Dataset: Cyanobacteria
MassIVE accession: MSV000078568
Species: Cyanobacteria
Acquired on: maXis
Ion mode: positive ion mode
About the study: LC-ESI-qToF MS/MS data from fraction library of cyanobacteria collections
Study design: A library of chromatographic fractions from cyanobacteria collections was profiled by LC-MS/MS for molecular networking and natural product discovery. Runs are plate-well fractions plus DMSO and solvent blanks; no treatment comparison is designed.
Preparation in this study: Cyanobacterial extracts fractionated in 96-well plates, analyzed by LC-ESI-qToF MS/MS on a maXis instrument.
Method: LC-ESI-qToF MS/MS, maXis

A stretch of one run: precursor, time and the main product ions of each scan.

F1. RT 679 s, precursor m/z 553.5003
497.2790 (100), 551.3546 (47), 498.2820 (34), 441.2143 (30), 551.6313 (17), 499.2816 (11), 282.3188 (11), 551.2811 (10), 550.6233 (9), 444.2287 (7), 265.9592 (7), 210.0249 (7), 363.2654 (7), 291.1019 (6), 550.5005 (6), 505.2658 (6), 226.9452 (6), 340.3680 (6), 497.3759 (6), 216.9293 (6), 284.9233 (6), 471.3661 (6), 478.3077 (6), 282.9544 (6), 341.1173 (6), 274.8400 (5), 287.1502 (5), 443.2354 (5)

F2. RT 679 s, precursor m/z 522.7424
455.3101 (100), 480.5099 (98), 456.3120 (84), 503.3058 (63), 481.5118 (46), 188.1021 (44), 271.2955 (43), 521.2054 (43), 442.2986 (40), 268.3050 (39), 122.0964 (37), 284.2948 (37), 386.0358 (37), 184.8860 (35), 242.9267 (35), 492.5551 (35), 123.0944 (34), 228.2296 (34), 488.3337 (34), 505.0511 (33), 507.4687 (33), 177.1115 (32), 520.5347 (32), 521.1682 (32), 375.2055 (31), 440.1701 (31), 320.8642 (31), 485.7780 (31)

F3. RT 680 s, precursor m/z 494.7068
226.9501 (100), 455.3098 (46), 456.3116 (34), 270.3117 (21), 294.9372 (18), 307.1865 (16), 492.5495 (15), 158.9647 (15), 141.1621 (12), 149.0287 (10), 362.9214 (10), 297.1555 (10), 492.3026 (10), 171.0552 (9), 203.0933 (9), 216.1008 (9), 489.8434 (9), 397.1552 (9), 492.9971 (9), 214.2445 (8), 465.3851 (8), 85.0965 (8), 270.2806 (8), 320.6772 (8), 426.1365 (8), 430.8978 (8), 242.2481 (8), 283.1755 (8)

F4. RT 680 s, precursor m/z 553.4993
497.2781 (100), 498.2811 (52), 551.3546 (43), 550.6260 (13), 441.2164 (8), 551.8283 (6), 551.5565 (6), 551.6272 (5), 214.9616 (5), 416.8879 (5), 385.1569 (5), 499.2809 (4), 271.1449 (4), 442.2253 (4), 242.9268 (4), 298.3025 (4), 333.1967 (4), 551.2646 (4), 170.2053 (4), 483.5180 (4), 551.2200 (4), 184.2065 (4), 226.9465 (4), 255.3026 (4), 295.1971 (4), 400.2223 (4), 294.9339 (4), 285.2990 (4)

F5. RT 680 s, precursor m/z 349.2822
347.1672 (100), 149.0033 (43), 347.1143 (35), 347.2179 (35), 332.2168 (34), 347.2563 (34), 347.1375 (30), 334.9424 (28)

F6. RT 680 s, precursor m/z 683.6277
226.9478 (100), 150.1257 (82), 613.3501 (46), 618.5768 (29), 175.9536 (29), 305.8726 (29), 109.0862 (24), 512.9522 (24), 175.9747 (23), 158.0430 (22), 515.4021 (22), 262.2483 (22), 325.1932 (22), 251.2557 (22), 345.1161 (22), 679.8022 (22), 362.9206 (21), 284.1708 (21), 294.9373 (21), 571.3101 (21), 620.4067 (21), 158.9648 (20), 250.2569 (20), 235.0891 (20), 111.0380 (19), 159.9649 (19), 459.3055 (19), 681.4160 (19)

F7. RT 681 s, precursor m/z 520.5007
455.3141 (100), 518.3545 (88), 518.5629 (80), 481.5381 (60), 184.8877 (49), 320.8634 (44), 297.3067 (40), 456.3218 (40), 517.5430 (38), 284.2950 (37), 129.9947 (36), 385.1803 (34), 109.1028 (33), 226.9480 (33), 249.0685 (33), 441.2960 (33), 517.4052 (33), 465.5053 (32), 482.4336 (32), 269.0684 (31), 141.1242 (30), 291.9311 (29), 475.2922 (29), 228.9578 (29), 268.2563 (29), 371.2924 (29), 154.0586 (28), 414.2595 (28)

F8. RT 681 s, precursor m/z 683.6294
226.9487 (100), 150.1237 (55), 179.1777 (43), 658.4225 (40), 618.4481 (36), 343.1860 (35), 544.7271 (34), 310.9077 (33), 349.9237 (33), 611.3382 (33), 362.9254 (33), 203.0706 (31), 262.2515 (31), 217.0792 (31), 371.2043 (31), 498.9127 (31), 595.3712 (30), 244.1409 (29), 472.9012 (29), 658.4838 (29), 158.9630 (29), 294.9441 (29), 320.8625 (28), 440.1495 (28), 442.2978 (28), 547.3634 (28), 136.1156 (27), 228.9518 (27)

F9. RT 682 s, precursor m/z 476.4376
474.3576 (100), 441.2606 (97), 473.3404 (85), 276.1744 (84), 376.9190 (70), 166.0925 (69), 442.2852 (63), 270.9801 (61), 172.1137 (60), 184.8877 (60), 233.1193 (54), 149.0222 (52), 275.1235 (49), 360.8803 (49), 269.9700 (48), 364.1840 (48), 251.0665 (47), 275.1602 (47), 407.3271 (47), 359.8718 (46), 434.3189 (46), 116.0500 (44), 421.2340 (44), 474.3042 (44), 459.2740 (43), 473.2841 (43), 304.9754 (41), 408.1950 (41)

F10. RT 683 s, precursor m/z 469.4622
466.5311 (100), 265.9606 (92), 467.5309 (65), 466.7601 (59), 467.2442 (56), 286.0309 (55), 428.2869 (51), 226.9508 (50), 172.1127 (49), 236.2103 (46), 337.1421 (41), 467.8098 (41), 132.9815 (40), 153.0576 (40), 210.1117 (39), 423.3238 (37), 116.0479 (36), 301.9912 (36), 427.2795 (36), 467.4008 (36), 467.3277 (36), 433.7530 (35), 129.9858 (33), 272.2570 (33), 128.1416 (31), 116.1401 (30), 215.0930 (30), 405.1858 (30)

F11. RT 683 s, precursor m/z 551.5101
549.3322 (100), 481.2576 (97), 116.1465 (87), 294.3193 (64), 483.2690 (60), 144.9293 (56), 465.2610 (55), 548.5978 (54), 251.1707 (52), 201.0767 (51), 469.3343 (49), 476.3088 (49), 215.0887 (48), 108.0910 (47), 130.1514 (47), 547.9180 (47), 367.4037 (46), 457.7678 (46), 199.0924 (45), 448.7322 (45), 145.0970 (44), 282.3139 (44), 521.5779 (44), 423.3320 (43), 482.2679 (43), 538.0054 (43), 129.9858 (42), 515.3167 (42)

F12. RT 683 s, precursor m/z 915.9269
469.3294 (100), 470.3332 (45), 226.9493 (36), 494.5565 (33), 471.3342 (22), 430.9035 (17), 467.5471 (13), 294.9409 (13), 496.5693 (11), 205.0034 (11), 517.4373 (11), 813.3640 (10), 473.3517 (10), 911.6130 (10), 438.5102 (10), 502.5196 (10), 171.0033 (9), 439.7408 (9), 495.5742 (9), 711.0849 (9), 368.8621 (9), 311.1255 (9), 485.2789 (9), 780.9171 (9), 283.2092 (8), 472.3739 (8), 215.1339 (8), 488.1849 (8)

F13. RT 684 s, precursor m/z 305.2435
303.1380 (100), 151.0336 (64), 172.0954 (64), 170.0161 (61), 169.9798 (60), 303.1715 (58), 194.0932 (50), 238.9553 (48), 245.0718 (46)

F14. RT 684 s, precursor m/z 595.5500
456.8355 (100), 525.2828 (65), 256.2620 (50), 226.9516 (50), 296.3291 (48), 135.1217 (46), 430.9112 (45), 527.2846 (43), 393.9740 (42), 199.0897 (41), 492.5517 (40), 578.5794 (38), 173.0756 (38), 294.9370 (38), 458.9395 (38), 526.3024 (38), 324.3617 (37), 265.9673 (36), 337.2702 (35), 470.2618 (35), 530.0739 (35), 362.9194 (34), 315.1997 (34), 392.0648 (34), 497.2802 (34), 506.5692 (34), 184.8880 (32), 227.1278 (32)

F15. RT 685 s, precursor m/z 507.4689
469.3287 (100), 470.3354 (31), 441.2929 (21), 505.5384 (20), 437.2390 (18), 505.3202 (13), 371.1609 (11), 267.1563 (10), 149.0180 (10), 381.0875 (9), 309.2789 (9), 313.7847 (9), 380.0085 (9), 437.8947 (9), 226.9453 (8), 445.3475 (8), 464.5491 (8), 330.0087 (8), 261.1253 (8), 156.0782 (8), 233.0164 (8), 442.2940 (8), 439.2239 (7), 454.4959 (7), 464.2533 (7), 172.0066 (7), 300.9688 (7), 319.1366 (7)

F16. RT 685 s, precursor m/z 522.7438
480.5056 (100), 455.3176 (64), 520.5405 (43), 464.5277 (42), 388.8447 (42), 270.3170 (34), 298.3579 (32), 412.0155 (29), 199.1290 (27), 219.2216 (27), 490.7825 (26), 184.9799 (25), 330.8659 (25), 463.2506 (25), 502.3147 (25), 182.8940 (25), 308.3313 (24), 319.0797 (24), 455.4975 (24), 108.0807 (24), 210.1147 (24), 254.2803 (24), 320.8629 (23), 516.2795 (23), 199.0364 (22), 519.5716 (22), 122.0945 (22), 441.3156 (22)

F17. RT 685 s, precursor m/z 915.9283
469.3275 (100), 470.3323 (36), 494.5668 (23), 226.9509 (15), 495.5694 (13), 227.9566 (13), 472.3353 (10), 329.1706 (10), 913.5351 (10), 481.5406 (9), 616.7825 (9), 107.9628 (9), 243.9411 (9), 913.5851 (9), 449.9092 (8), 431.9257 (8), 184.8880 (8), 398.8348 (8), 650.8430 (8), 480.5535 (8), 537.2537 (8), 306.9981 (8), 524.8324 (8), 379.9100 (7), 473.9280 (7), 318.8594 (7), 641.2642 (7), 194.9173 (7)

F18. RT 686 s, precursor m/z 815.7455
812.6514 (100), 362.9229 (98), 747.4886 (84), 117.0706 (82), 191.0725 (79), 431.9197 (78), 702.8921 (74), 265.9578 (70), 813.5621 (70), 156.9870 (68), 813.5039 (68), 216.2037 (66), 813.6555 (62), 158.9602 (61), 227.9508 (59), 812.5693 (59), 150.1303 (57), 408.2683 (57), 447.9113 (57), 151.1266 (56), 226.9492 (56), 591.3593 (56), 197.9769 (55), 337.1353 (55), 294.9380 (54), 498.8978 (54), 811.5503 (52), 325.0525 (51)

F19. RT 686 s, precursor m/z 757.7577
226.9453 (100), 755.4573 (88), 362.9277 (86), 755.5447 (85), 451.2762 (58), 442.2695 (57), 302.9190 (51), 699.5502 (50), 354.7912 (49), 553.3208 (49), 341.2249 (48), 469.3245 (48), 486.9133 (48), 556.8612 (48), 441.3009 (47), 624.7547 (47), 713.3746 (47), 755.9657 (47), 200.9556 (46), 446.8928 (46), 488.7930 (46), 753.5768 (46), 401.9527 (44), 456.8578 (44), 753.5113 (44), 158.9627 (43), 693.4731 (43), 316.9935 (42)

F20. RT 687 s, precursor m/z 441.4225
438.5028 (100), 439.5064 (100), 371.1583 (17), 439.2444 (12), 173.0802 (8), 171.0086 (8), 242.3012 (8), 189.0862 (8), 378.2767 (8), 315.1008 (7), 214.2507 (7), 217.1144 (7), 407.2233 (7), 192.9389 (7), 311.2907 (6), 340.1632 (6), 375.9544 (6), 306.9005 (6), 239.1522 (6), 395.3614 (6), 215.0874 (6), 350.2593 (6), 438.4070 (6), 338.2503 (6), 399.2575 (6), 438.2298 (5)

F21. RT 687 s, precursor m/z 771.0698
226.9500 (100), 566.8805 (44), 498.9023 (43), 158.9628 (39), 430.9131 (35), 704.6189 (33), 634.8697 (27), 362.9311 (25), 705.6226 (18), 341.9454 (15), 207.0915 (15), 769.5054 (13), 214.0527 (13), 438.3737 (13), 455.2683 (13), 659.4501 (13), 377.1707 (12), 673.9070 (12), 268.1459 (12), 337.1351 (12), 454.3857 (12), 249.0469 (12), 149.0836 (11), 218.9124 (11), 313.2070 (11), 767.4644 (11), 216.9268 (11), 253.0887 (11)

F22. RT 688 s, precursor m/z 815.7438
226.9518 (100), 158.9644 (52), 362.9246 (49), 150.1262 (48), 430.9123 (45), 270.9816 (45), 463.6961 (42), 469.9211 (40), 814.1934 (40), 544.0037 (37), 634.9312 (37), 410.9822 (35), 457.2574 (35), 746.9272 (35), 285.2355 (34), 494.1959 (33), 769.2294 (33), 285.1045 (32), 417.2584 (32), 813.6417 (32), 245.9447 (32), 265.9642 (32), 749.4526 (32), 371.1780 (31), 592.5062 (31), 800.5903 (31), 813.5707 (31), 456.8405 (30)

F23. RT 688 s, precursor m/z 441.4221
438.5001 (100), 439.5049 (61), 371.1562 (11), 406.7048 (8), 439.2270 (8), 406.2154 (7), 413.0939 (7), 381.1685 (7), 371.8140 (7), 438.2359 (6), 215.2504 (6), 300.1576 (6), 400.1625 (6), 129.9879 (6), 403.2852 (6), 327.1264 (5), 439.3324 (5), 256.7321 (5), 411.3083 (5), 374.3698 (5), 184.8931 (5), 372.1547 (5), 307.9780 (5), 243.1191 (5), 384.1890 (5), 226.9441 (4), 439.2750 (3)

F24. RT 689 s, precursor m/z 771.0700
226.9499 (100), 430.9110 (47), 158.9656 (43), 498.8992 (42), 362.9278 (39), 566.8807 (39), 634.8706 (29), 704.6129 (29), 702.8636 (16), 245.1492 (15), 769.5051 (15), 469.9210 (14), 373.9482 (14), 430.9970 (13), 179.9776 (13), 265.9636 (12), 466.2826 (12), 133.0846 (12), 271.0873 (12), 326.9969 (12), 333.9598 (12), 570.8487 (12), 555.3527 (12), 571.1340 (12), 767.5356 (12), 228.9577 (12), 452.3216 (11), 697.4030 (11)

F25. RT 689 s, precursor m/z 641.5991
639.4070 (100), 581.3901 (17), 638.4559 (15), 283.2609 (13), 93.8999 (10), 505.9192 (10), 272.1550 (8), 226.9462 (8), 256.9680 (8), 352.9861 (8), 385.3482 (8), 596.4736 (8), 273.8382 (7), 553.8812 (7), 137.1133 (7), 528.7957 (7), 265.2632 (7), 265.9669 (7), 437.8648 (7), 487.1299 (7), 507.1389 (7), 127.0330 (7), 611.4512 (7), 133.0869 (7), 150.1372 (6), 483.3342 (6), 638.9072 (6), 311.1182 (6)

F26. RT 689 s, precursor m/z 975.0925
226.9488 (100), 362.9229 (50), 702.8613 (35), 430.9152 (26), 838.8413 (18), 704.6090 (16), 906.8365 (15), 770.8446 (13), 972.0148 (13), 469.3182 (12), 566.8834 (12), 736.8347 (11), 166.1669 (11), 158.9632 (11), 269.2087 (10), 598.4239 (10), 369.1140 (10), 197.9680 (9), 259.9077 (9), 134.9990 (9), 269.0585 (9), 539.4226 (9), 843.8039 (9), 950.7856 (9), 538.6207 (9), 771.9124 (9), 913.7701 (9), 243.9388 (9)

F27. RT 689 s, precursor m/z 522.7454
158.9673 (100), 122.0948 (95), 455.3102 (76), 330.8569 (65), 456.1935 (55), 298.3540 (53), 270.3133 (49), 456.1638 (49), 492.8071 (48), 226.9466 (46), 520.4391 (46), 456.3305 (45), 231.0792 (44), 252.8680 (44), 283.1721 (42), 519.2579 (42), 119.0464 (41), 351.9140 (41), 390.1046 (41), 442.3041 (41), 416.9772 (40), 520.8494 (40), 129.9788 (39), 520.4964 (39), 177.1036 (38), 255.2549 (38), 405.3376 (38), 455.2590 (38)

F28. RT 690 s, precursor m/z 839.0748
226.9503 (100), 702.8632 (27), 634.8760 (24), 566.8891 (18), 158.9636 (17), 430.9156 (17), 279.0891 (15), 265.9581 (14), 772.4999 (14), 837.5062 (12), 362.9211 (11), 771.8674 (11), 498.8958 (11), 704.6104 (10), 133.1055 (9), 379.2720 (9), 836.5789 (9), 567.9061 (9), 563.7599 (8), 771.4979 (8), 107.9629 (8), 299.0871 (8), 147.0861 (8), 436.9543 (8), 637.9130 (8), 835.4716 (8), 537.9321 (8), 635.8743 (8)

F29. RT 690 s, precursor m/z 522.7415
455.3150 (100), 492.5633 (100), 270.2825 (78), 318.1458 (75), 456.3150 (70), 479.3364 (68), 149.0521 (67), 254.2836 (67), 265.9594 (62), 519.3224 (62), 480.4980 (61), 519.4176 (61), 156.9445 (59), 483.3439 (58), 184.8900 (57), 296.3336 (55), 230.9284 (53), 392.7626 (53), 452.8051 (53), 465.2143 (53), 217.9244 (51), 221.1349 (51), 385.2083 (50), 464.5193 (50), 465.4031 (50), 122.0967 (49), 185.1451 (49), 216.9210 (49)

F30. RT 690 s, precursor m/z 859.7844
226.9526 (100), 441.2980 (82), 442.3059 (65), 857.5214 (49), 430.9098 (45), 858.1354 (45), 243.1072 (44), 438.5079 (43), 234.1477 (41), 316.1791 (37), 317.1989 (35), 327.2314 (31), 470.3095 (31), 325.1794 (31), 339.0706 (31), 719.6164 (31), 217.1203 (30), 227.9567 (30), 263.1227 (30), 420.7694 (30), 529.0209 (30), 391.2519 (29), 587.4317 (29), 129.9836 (29), 239.9160 (28), 724.7819 (28), 307.1900 (27), 515.8930 (27)

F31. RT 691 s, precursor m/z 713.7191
711.4311 (100), 226.9509 (78), 362.9232 (68), 498.9229 (53), 643.5746 (53), 158.9659 (50), 405.2025 (49), 422.2972 (47), 505.8713 (46), 441.2575 (45), 129.9863 (41), 401.9448 (40), 506.3503 (40), 294.9278 (39), 634.9117 (39), 711.5854 (39), 711.7070 (39), 455.3112 (38), 678.9222 (38), 354.2293 (38), 433.2648 (38), 454.3521 (38), 283.2626 (37), 317.9189 (37), 365.0625 (37), 388.8509 (35), 395.2748 (35), 551.3475 (35)

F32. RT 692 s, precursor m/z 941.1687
494.5649 (100), 226.9518 (55), 495.5675 (35), 430.9186 (30), 496.5774 (19), 265.9647 (16), 566.8995 (15), 193.1603 (14), 745.5635 (12), 122.1012 (12), 771.4778 (12), 548.3987 (11), 447.9072 (11), 498.9012 (11), 731.1817 (11), 447.2547 (11), 233.9957 (11), 311.9338 (11), 505.5447 (10), 809.8622 (10), 838.8514 (10), 673.9109 (10), 200.9500 (10), 469.3437 (10), 434.2096 (9), 362.9242 (9), 498.4074 (9), 304.1567 (9)

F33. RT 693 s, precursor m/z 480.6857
441.3046 (100), 477.5244 (52), 442.3016 (50), 478.3095 (41), 243.9428 (40), 270.7331 (39), 478.2747 (39), 412.2314 (37), 439.2738 (37), 256.2581 (36), 141.1270 (34), 191.0314 (34), 226.9487 (34), 297.2321 (34), 245.0099 (32), 346.3163 (32), 119.0859 (32), 406.9630 (32), 226.2538 (31), 377.2177 (31), 113.0561 (30), 240.2586 (30), 276.0331 (30), 352.2027 (30), 371.1671 (30), 470.1634 (30), 315.1557 (29), 373.2938 (29)

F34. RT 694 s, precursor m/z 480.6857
441.2998 (100), 442.3019 (75), 209.0414 (35), 453.4723 (30), 395.1341 (29), 478.3181 (28), 331.8782 (27), 227.2554 (26), 256.2722 (26), 243.3008 (25), 127.1438 (24), 151.1616 (24), 478.0893 (23), 228.2313 (22), 478.2689 (22), 284.9111 (21), 242.2838 (21), 315.1660 (21), 446.2767 (21), 411.1457 (20), 226.7517 (19), 329.1724 (19), 338.3765 (19), 440.2860 (19), 331.1718 (18), 430.8058 (18), 478.5325 (13)

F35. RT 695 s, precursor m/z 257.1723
189.0834 (100), 187.0528 (45), 255.1906 (36), 239.1505 (36), 255.1165 (35), 185.0784 (29), 214.1388 (28), 255.1577 (28), 254.1833 (27), 120.9873 (24), 240.2656 (24), 80.8864 (21), 190.9001 (21), 207.0954 (21), 99.0441 (20), 108.0337 (20), 190.9747 (20), 241.1238 (20), 99.9412 (19), 239.7662 (19), 111.0806 (19), 154.1559 (19), 255.0882 (19)

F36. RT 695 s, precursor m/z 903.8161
226.9527 (100), 702.8638 (51), 634.8730 (38), 362.9290 (31), 566.8905 (28), 455.3048 (21), 430.9092 (20), 901.6728 (15), 294.9431 (14), 469.4572 (12), 770.8497 (12), 514.2723 (12), 838.8290 (12), 488.9970 (11), 540.4805 (11), 408.8854 (11), 787.8597 (11), 269.2008 (11), 601.4351 (11), 494.5653 (10), 496.5722 (10), 455.2706 (10), 501.0606 (10), 900.7708 (10), 420.8939 (10), 768.9078 (10), 158.9626 (10), 256.9571 (10)

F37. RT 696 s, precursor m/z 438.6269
296.3517 (100), 315.1491 (82), 372.1610 (82), 400.1685 (78), 203.1084 (75), 165.0922 (71), 217.1167 (61), 319.9736 (61), 232.9681 (60), 315.1054 (60), 436.1491 (60), 380.1727 (58), 436.3161 (58), 187.2282 (57), 399.2101 (57), 355.1745 (56), 303.1796 (54), 403.0955 (54), 343.1582 (53), 162.1069 (50), 219.8563 (50)

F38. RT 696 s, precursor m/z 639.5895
569.3152 (100), 570.3240 (89), 226.9482 (83), 283.2624 (72), 452.5313 (65), 617.9366 (65), 379.9283 (60), 637.5013 (60), 151.0365 (59), 507.1354 (56), 607.4363 (56), 219.0574 (53), 364.9323 (52), 301.2115 (51), 620.4023 (51), 378.1773 (49), 447.8957 (49), 227.9574 (48), 372.1421 (48), 337.2202 (47), 345.1921 (47), 371.1714 (47), 469.2414 (47), 607.1323 (47), 122.1015 (46), 494.5515 (46), 333.9470 (45), 284.9039 (44)

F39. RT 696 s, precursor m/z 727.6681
226.9530 (100), 233.1188 (65), 558.2853 (63), 724.5859 (57), 188.1086 (54), 724.5400 (53), 158.9635 (52), 685.4296 (51), 725.4026 (51), 379.9128 (49), 698.5015 (49), 594.8450 (48), 329.2404 (47), 122.0949 (46), 360.1794 (46), 725.4585 (46), 592.8248 (43), 687.4323 (42), 724.3771 (42), 320.8712 (41), 177.0913 (40), 227.9544 (40), 243.9308 (40), 317.2034 (40), 495.5653 (40), 657.3661 (40), 349.1888 (39), 247.1265 (38)

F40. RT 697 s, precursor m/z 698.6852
226.9517 (100), 566.8934 (48), 430.9140 (40), 362.9286 (30), 498.9084 (20), 294.9490 (20), 282.2736 (17), 431.9167 (14), 158.9625 (14), 634.8741 (13), 311.2910 (13), 197.9746 (11), 633.4702 (10), 290.0860 (10), 689.1132 (10), 295.1575 (9), 385.2174 (9), 210.0895 (9), 226.9221 (9), 695.4164 (9), 95.0977 (8), 157.1096 (8), 227.9604 (8), 253.2542 (8), 297.2841 (8), 413.2052 (8), 455.2656 (8), 652.6334 (8)

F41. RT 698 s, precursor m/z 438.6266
221.9432 (100), 119.0834 (93), 373.2483 (87), 158.9633 (85), 337.1202 (81), 216.9178 (80), 171.0033 (76), 184.8878 (74), 306.8898 (72), 368.9500 (72), 130.0720 (70), 214.2505 (69), 376.3786 (69), 316.1560 (67), 299.0936 (65), 304.9791 (65), 315.1530 (63), 232.9814 (56)

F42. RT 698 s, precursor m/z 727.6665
685.4380 (100), 725.5717 (91), 226.9499 (76), 725.6516 (70), 686.4548 (67), 427.2877 (65), 725.4602 (64), 201.1359 (61), 149.1054 (60), 724.5195 (60), 266.9708 (58), 186.0639 (57), 322.8689 (57), 413.2763 (55), 242.1028 (54), 573.4907 (54), 657.5859 (54), 429.2395 (53), 441.9508 (53), 657.3558 (53), 189.1381 (52), 483.3302 (51), 495.5809 (51), 700.5494 (51), 175.1075 (49), 311.2983 (49), 342.2285 (49), 362.9295 (49)

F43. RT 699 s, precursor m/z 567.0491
362.9246 (100), 226.9488 (94), 158.9620 (74), 430.9167 (65), 294.9384 (44), 565.3275 (28), 431.9129 (21), 497.2810 (16), 520.5749 (15), 565.3775 (15), 122.0998 (14), 282.3052 (14), 561.4178 (13), 255.9929 (13), 498.2784 (13), 354.0972 (12), 436.7578 (12), 364.9398 (11), 107.9647 (11), 243.9388 (11), 254.1371 (11), 534.8249 (11), 497.3671 (11), 533.3718 (11), 499.9397 (10), 532.3475 (10), 365.3352 (10), 139.1408 (10)

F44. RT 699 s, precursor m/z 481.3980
441.2940 (100), 442.2961 (23), 226.2440 (15), 256.2993 (15), 171.0057 (15), 413.2558 (15), 408.1707 (14), 242.2790 (14), 474.3127 (14), 166.1232 (14), 413.3054 (14), 478.5385 (14), 256.2668 (13), 285.3022 (13), 331.1730 (13), 464.3381 (13), 336.2509 (13), 254.2843 (13), 284.3284 (13), 416.3476 (13), 151.0284 (12), 243.9419 (12), 150.1299 (12), 276.9354 (12), 378.3649 (12), 393.1996 (12), 479.2453 (12), 364.9246 (11)

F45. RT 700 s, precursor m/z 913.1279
494.5630 (100), 226.9474 (25), 495.5670 (23), 430.9175 (15), 909.5420 (12), 195.1420 (11), 909.8704 (10), 910.6376 (10), 265.9644 (9), 498.8992 (9), 661.9088 (9), 431.9103 (9), 484.3538 (9), 601.4551 (9), 186.0284 (8), 370.7940 (8), 498.7436 (8), 470.3473 (8), 257.1025 (8), 496.5723 (8), 524.8770 (8), 325.1320 (8), 607.4330 (8), 702.8712 (8), 772.8412 (8), 469.3241 (7), 480.4250 (7), 650.8062 (7)

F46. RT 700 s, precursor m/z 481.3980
441.2941 (100), 478.3022 (26), 256.2984 (25), 270.3237 (18), 242.2796 (17), 285.7601 (17), 444.3389 (17), 150.0278 (17), 479.2483 (17), 226.2505 (17), 177.1093 (16), 364.8951 (16), 439.1532 (16), 173.0391 (15), 345.2022 (15), 413.2121 (14), 214.2508 (14), 278.0895 (13), 331.1702 (13), 291.2317 (13), 293.1841 (13), 350.8667 (12), 323.3128 (11), 414.2117 (11), 442.3027 (10), 209.0364 (10), 478.4998 (8)

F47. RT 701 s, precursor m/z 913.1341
494.5649 (100), 495.5680 (40), 226.9490 (36), 284.9131 (20), 456.3092 (18), 362.9265 (16), 430.9174 (14), 285.2206 (13), 308.0765 (12), 844.5052 (12), 270.9817 (12), 228.9522 (12), 910.6628 (12), 301.0103 (11), 465.5148 (11), 643.1252 (11), 702.9064 (11), 129.9859 (11), 283.9802 (11), 508.1426 (11), 158.9652 (10), 381.1033 (10), 500.9113 (10), 469.9170 (10), 504.0870 (10), 583.8734 (10), 496.5746 (10), 483.3396 (10)

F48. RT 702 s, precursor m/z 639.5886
283.2660 (100), 637.3494 (94), 388.9000 (83), 554.3062 (71), 569.3098 (71), 226.9534 (69), 434.8981 (64), 284.2822 (63), 309.2966 (63), 223.0981 (61), 287.1477 (59), 188.0644 (57), 436.8713 (54), 578.5201 (54), 356.1718 (53), 486.4901 (53), 265.9680 (52), 359.2614 (51), 441.2992 (51), 130.1539 (49), 301.1278 (48), 465.5150 (48), 570.3083 (48), 301.2038 (47), 363.9262 (47), 549.2656 (47), 618.4198 (46), 217.1175 (45)

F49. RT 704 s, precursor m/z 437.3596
434.2895 (100), 371.1620 (73), 300.9674 (61), 389.1704 (50), 265.9608 (45), 188.9959 (42), 423.3445 (40), 226.9483 (37), 242.2825 (37), 167.0327 (37), 284.2962 (37), 315.0972 (37), 376.8036 (36), 135.0013 (35), 435.2809 (34), 172.1084 (32), 301.9810 (32), 315.1502 (32), 267.9699 (30), 419.2359 (29), 421.3081 (29), 227.1222 (28), 320.8628 (28), 435.1892 (28), 347.1975 (27), 435.2251 (20)

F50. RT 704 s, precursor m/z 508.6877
441.2907 (100), 505.5436 (99), 254.2854 (98), 469.3265 (80), 289.9697 (56), 479.8068 (53), 199.7922 (49), 284.3010 (49), 184.0718 (47), 340.3453 (46), 499.9762 (45), 109.0863 (44), 122.0967 (42), 232.0970 (42), 271.1519 (41), 443.2949 (41), 226.9513 (40), 141.0487 (39), 506.3855 (39), 111.0402 (38), 256.2644 (38), 299.1558 (38), 422.2275 (38), 171.0632 (37), 252.8956 (37), 470.9999 (37), 266.9612 (36), 276.1186 (36)

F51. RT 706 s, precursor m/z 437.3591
300.9698 (100), 434.2918 (91), 371.1641 (86), 312.9811 (59), 184.8877 (58), 128.1568 (56), 395.2699 (53), 284.2882 (51), 385.4146 (50), 166.0823 (49), 230.9885 (46), 239.1426 (46), 321.8683 (44), 435.2850 (43), 385.2389 (42), 274.1643 (40), 333.1822 (40), 367.2204 (40), 434.2396 (39), 393.2076 (38), 435.4450 (38), 320.8696 (36), 368.8809 (36), 214.9645 (35), 435.2312 (35), 435.3281 (35), 232.9735 (31)
